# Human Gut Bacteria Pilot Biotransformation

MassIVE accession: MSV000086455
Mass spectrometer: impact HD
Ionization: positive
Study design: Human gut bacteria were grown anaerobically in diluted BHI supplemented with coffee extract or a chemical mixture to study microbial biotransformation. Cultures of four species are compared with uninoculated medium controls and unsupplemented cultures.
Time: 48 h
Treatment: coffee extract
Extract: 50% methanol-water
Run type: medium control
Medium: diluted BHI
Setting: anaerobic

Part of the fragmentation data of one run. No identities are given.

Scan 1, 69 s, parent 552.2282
m/z	Relative
70.0121	5
127.0452	3
129.0629	5
136.0378	86
137.0425	9
155.0484	4
159.0434	12
187.0415	8
189.0587	4
203.0756	100
204.0787	15
244.1068	5
366.1539	6
431.2556	3

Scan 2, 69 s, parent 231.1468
m/z	Relative
70.0118	11
72.0278	100
73.0307	4
83.9962	3
86.0472	34
116.0283	25
132.0643	6
132.9208	5
150.9325	5

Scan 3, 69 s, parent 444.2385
m/z	Relative
70.0116	12
86.0478	9
129.0634	4
130.0111	15
133.0230	3
147.0407	49
148.0437	4
169.1022	3
173.0973	30
174.1003	3
185.1361	4
213.0607	5
227.0791	13
230.0902	24
231.0919	3
244.1071	100
245.1114	11

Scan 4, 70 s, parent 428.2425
m/z	Relative
70.0115	12
86.0477	8
130.0110	13
147.0408	52
148.0424	3
157.0999	14
227.0790	10
244.1074	100
245.1102	13

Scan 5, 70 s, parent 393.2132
m/z	Relative
86.0113	18
86.0472	13
120.0398	40
129.0628	14
149.0246	9
150.0558	10
164.0737	27
177.0723	14
189.0580	51
194.0895	8
196.1054	15
212.1028	33
216.0976	14
230.1150	100
231.1175	12
263.1549	12
307.1498	8
309.1652	70
310.1688	12
339.1767	10
355.1723	7
357.1914	21

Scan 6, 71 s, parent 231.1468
m/z	Relative
70.0116	24
72.0278	100
73.0314	5
84.0323	3
86.0478	30
116.0287	33
117.0330	3
132.0639	9
132.9186	5
148.9334	4
150.9337	10

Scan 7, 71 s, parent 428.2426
m/z	Relative
70.0114	12
86.0475	9
130.0109	15
147.0405	54
148.0434	3
157.0999	15
227.0791	12
244.1073	100
245.1106	13

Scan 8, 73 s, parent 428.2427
m/z	Relative
70.0114	15
86.0474	11
130.0107	15
147.0407	59
148.0439	4
157.0996	16
227.0788	13
244.1071	100
245.1101	14

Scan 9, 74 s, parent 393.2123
m/z	Relative
83.9945	10
86.0112	14
86.0476	13
110.0279	9
120.0396	39
129.0634	16
149.0248	18
150.0570	9
164.0742	22
177.0710	11
189.0587	32
196.0685	9
196.1062	14
212.1025	22
216.0981	10
230.1160	100
231.1181	14
307.1496	12
309.1652	50
339.1785	9
355.1752	11
357.1893	14

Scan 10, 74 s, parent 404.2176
m/z	Relative
70.0112	21
84.0320	19
86.0471	28
110.0273	34
129.0632	40
130.0110	25
147.0396	55
148.0247	17
155.0527	16
171.0444	17
221.1051	23
227.0792	26
231.0996	25
240.1140	13
244.1068	100
245.1081	17
249.1100	13
251.1183	13
266.1423	13
299.1541	13
351.1288	18
373.1625	23

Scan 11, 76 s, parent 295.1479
m/z	Relative
84.0313	26
86.0473	52
98.9300	41
101.0259	10
110.0268	31
116.9444	25
120.0398	100
129.0626	31
134.9593	11
136.0383	32
143.0436	10
147.0753	13
150.9343	15
165.0231	22
166.0536	25
176.9575	15
182.0512	12
189.0452	13
194.9714	36
212.9854	11
230.1165	13
236.9615	21

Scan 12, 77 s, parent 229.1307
m/z	Relative
70.0118	48
72.0279	41
73.0322	8
78.9707	17
84.0320	18
84.9915	7
86.0479	86
98.9295	23
110.0274	12
112.9925	14
113.0663	28
116.0287	100
116.9447	8
117.0321	6
129.0626	14
141.0670	45
142.0685	7
150.9328	8
152.9134	7
170.9214	7
194.9745	7
204.9203	7

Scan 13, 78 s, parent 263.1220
m/z	Relative
70.0127	21
78.9696	11
83.9951	24
84.0299	17
86.0476	55
110.0278	96
120.0402	14
129.0631	16
130.0477	12
132.9945	9
138.9781	8
140.9762	13
156.9940	46
158.9753	8
167.9502	21
182.9767	40
185.9651	67
200.9899	100
201.9912	10
202.9852	9
227.0904	13
244.1432	8

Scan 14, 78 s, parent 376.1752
m/z	Relative
70.0116	41
72.0283	10
83.9945	18
84.0320	18
86.0463	12
102.0103	13
110.0275	17
116.0282	42
120.0398	18
127.0471	10
129.0637	31
136.0381	100
137.0387	10
143.0461	14
153.0674	10
155.0498	11
171.0452	23
175.0858	9
229.1308	12
233.1054	90
234.1072	13
279.1161	18

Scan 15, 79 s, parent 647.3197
m/z	Relative
157.0743	3
227.0905	5
229.1298	10
244.1174	15
255.0874	7
272.1156	9
337.0891	4
338.1321	3
355.1595	4
419.1618	3
470.2294	7
556.2953	7
566.2893	13
567.2944	4
583.3188	100
584.3229	32
585.3235	6
630.2957	4
644.3379	10
645.3326	5
647.3196	91

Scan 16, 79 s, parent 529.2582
m/z	Relative
70.0120	15
110.0281	16
127.0471	32
129.0634	23
141.0289	10
155.0475	81
156.0468	10
159.0435	31
187.0425	37
187.0783	100
188.0809	12
201.0594	20
226.0951	13
229.1324	12
244.1071	53
256.1082	10
276.1018	12
284.1066	46
285.1110	11
373.1606	84
374.1653	17
527.2862	11

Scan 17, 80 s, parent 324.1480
m/z	Relative
70.0118	22
86.0471	9
110.0285	9
112.0442	9
120.0397	20
129.0639	10
143.0813	10
166.0533	13
168.8848	8
175.0872	14
178.0611	7
183.1203	9
186.8983	16
200.1239	13
210.0632	9
213.0620	10
227.0893	7
229.1301	8
269.1407	8
272.1163	100
273.1178	14
292.1490	7

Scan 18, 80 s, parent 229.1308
m/z	Relative
70.0118	56
72.0277	19
78.9707	19
84.0310	22
84.9904	23
86.0468	64
98.9301	21
110.0275	9
112.9939	9
113.0648	47
116.0287	100
116.9429	6
124.9707	7
129.0630	12
141.0654	98
142.0706	12
143.0424	8
145.9731	8
169.0640	15
181.0643	9
186.9057	14
211.0839	9

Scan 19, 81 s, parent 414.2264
m/z	Relative
70.0120	16
86.0473	9
115.0446	3
129.0636	5
130.0105	18
143.0813	21
147.0408	62
148.0441	4
155.0475	6
215.9577	5
227.0786	12
244.1071	100
245.1108	11

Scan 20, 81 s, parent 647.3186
m/z	Relative
213.0613	3
227.0909	4
229.1308	8
244.1170	14
255.0892	6
272.1158	9
329.1779	5
470.2291	9
534.2303	4
556.2955	7
566.2920	15
567.2925	4
583.3190	100
584.3220	32
585.3264	6
630.2938	5
632.2922	3
644.3336	8
645.3417	5
647.3190	96

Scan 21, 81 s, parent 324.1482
m/z	Relative
70.0117	19
84.0314	7
86.0114	6
86.0477	15
110.0286	12
112.0433	8
120.0395	14
129.0634	11
166.0530	12
168.8855	6
175.0881	7
178.0596	9
183.1190	9
186.8987	17
200.1227	12
210.0656	10
213.0613	10
255.0880	6
269.1423	6
272.1168	100
273.1184	13
292.1465	11

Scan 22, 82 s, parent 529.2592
m/z	Relative
70.0115	17
127.0464	25
129.0632	25
141.0294	8
147.0409	9
155.0472	82
156.0482	9
157.0632	9
159.0416	25
187.0425	36
187.0782	59
201.0598	26
219.0746	12
226.0954	10
244.1075	42
256.1090	16
276.1000	11
284.1068	51
285.1070	12
373.1609	100
374.1632	22
527.2874	17

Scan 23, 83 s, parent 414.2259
m/z	Relative
70.0116	14
86.0472	8
130.0107	18
143.0810	21
147.0405	57
148.0433	4
227.0794	13
244.1075	100
245.1110	13

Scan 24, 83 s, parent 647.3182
m/z	Relative
227.0904	7
229.1311	10
244.1163	15
255.0894	6
272.1153	8
310.1353	3
329.1790	3
470.2317	5
556.2939	5
566.2918	14
567.2920	4
583.3185	100
584.3217	31
585.3269	6
632.2977	3
644.3348	7
645.3359	3
647.3196	88

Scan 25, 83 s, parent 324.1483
m/z	Relative
70.0112	16
84.0311	11
86.0111	7
86.0471	12
110.0281	7
112.0431	11
120.0394	13
129.0634	9
143.0457	8
143.0815	10
168.8852	7
175.0856	9
178.0575	7
183.1200	9
186.8983	16
200.1218	16
210.0631	9
229.1317	9
255.0883	9
272.1169	100
273.1203	14
292.1464	9

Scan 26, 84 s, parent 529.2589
m/z	Relative
70.0114	15
102.0088	7
110.0274	6
127.0466	19
129.0626	15
147.0419	6
155.0471	62
156.0499	6
159.0433	16
187.0428	18
187.0786	35
201.0595	17
219.0726	7
227.0849	7
244.1073	20
256.1085	16
276.0994	15
284.1066	48
285.1100	9
373.1610	100
374.1642	18
527.2861	16

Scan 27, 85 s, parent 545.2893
m/z	Relative
70.0119	9
86.0113	7
119.0401	22
127.0466	6
129.0625	8
143.0437	8
155.0483	8
171.0450	26
171.0807	8
195.0481	12
199.0810	12
202.0914	10
213.0628	9
215.1139	100
216.1160	11
230.0899	63
231.0926	8
242.0909	14
244.1077	9
316.1711	19
331.1469	21
375.1407	30

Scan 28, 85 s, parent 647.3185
m/z	Relative
70.0116	4
129.0632	4
155.0473	4
201.0586	5
227.0900	4
229.1319	9
244.1153	18
255.0866	8
272.1151	10
318.1155	5
337.0898	4
470.2267	6
556.2921	6
566.2935	15
567.2915	4
583.3195	100
584.3229	30
585.3279	7
632.2979	5
644.3424	8
645.3411	4
647.3187	89

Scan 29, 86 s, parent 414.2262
m/z	Relative
70.0116	14
86.0475	9
130.0109	20
143.0814	22
147.0407	61
148.0437	4
227.0790	13
244.1073	100
245.1108	12

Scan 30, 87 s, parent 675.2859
m/z	Relative
70.0110	4
157.0638	10
185.0626	20
217.0569	7
227.0425	5
235.0699	18
244.1055	8
245.0543	25
314.1199	5
332.1319	100
333.1359	17
334.1337	3
344.1310	6
431.2066	4
